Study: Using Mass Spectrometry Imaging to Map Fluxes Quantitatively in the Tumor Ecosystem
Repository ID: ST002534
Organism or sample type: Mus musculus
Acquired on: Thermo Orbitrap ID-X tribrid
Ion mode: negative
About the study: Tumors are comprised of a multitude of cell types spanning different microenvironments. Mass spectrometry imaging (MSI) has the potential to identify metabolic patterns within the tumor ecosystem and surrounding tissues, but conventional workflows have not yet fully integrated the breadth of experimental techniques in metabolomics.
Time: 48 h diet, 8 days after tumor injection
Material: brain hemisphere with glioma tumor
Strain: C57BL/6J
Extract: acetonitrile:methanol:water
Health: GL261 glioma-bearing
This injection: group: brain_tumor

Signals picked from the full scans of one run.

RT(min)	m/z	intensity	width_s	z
8.59	74.025	2.4e3	30	-
8.59	370.996	2.3e3	9	-
8.59	116.035	2.1e3	31	-
8.62	92.035	3.5e4	9	-
8.62	93.001	2.5e4	21	-
8.62	548.865	2.1e4	13	-
8.62	176.961	1.9e4	84	-
8.62	112.986	1.3e4	40	-
8.62	193.024	1.1e4	11	-
8.62	173.496	9.9e3	21	-
8.62	157.949	9.4e3	15	-
8.62	197.036	9.3e3	11	-
8.62	157.123	6.7e3	57	-
8.62	548.853	6.4e3	11	1
8.62	352.925	6.3e3	25	-
8.62	92.022	6.2e3	15	-
8.62	87.009	5.8e3	33	-
8.62	96.977	5.6e3	21	-
8.62	85.030	5.3e3	33	-
8.62	111.009	5.0e3	8	-
8.62	194.026	4.9e3	13	-
8.62	374.879	4.4e3	19	-
8.62	102.056	4.2e3	51	-
8.62	105.936	4.2e3	13	-
8.62	414.859	4.2e3	9	-
8.62	199.044	3.8e3	11	-
8.62	74.991	3.6e3	27	-
8.62	212.913	3.6e3	34	-
8.62	450.877	3.5e3	9	-
8.62	196.926	3.4e3	29	-
8.62	760.905	3.3e3	11	-
8.62	655.865	3.3e3	8	-
8.62	121.041	3.2e3	40	-
8.62	200.953	3.1e3	27	-
8.62	394.884	3.1e3	15	-
8.62	527.888	3.1e3	19	-
8.62	482.963	3.0e3	9	-
8.62	637.831	2.8e3	9	-
8.62	373.004	2.7e3	8	-
8.62	233.031	2.6e3	11	-
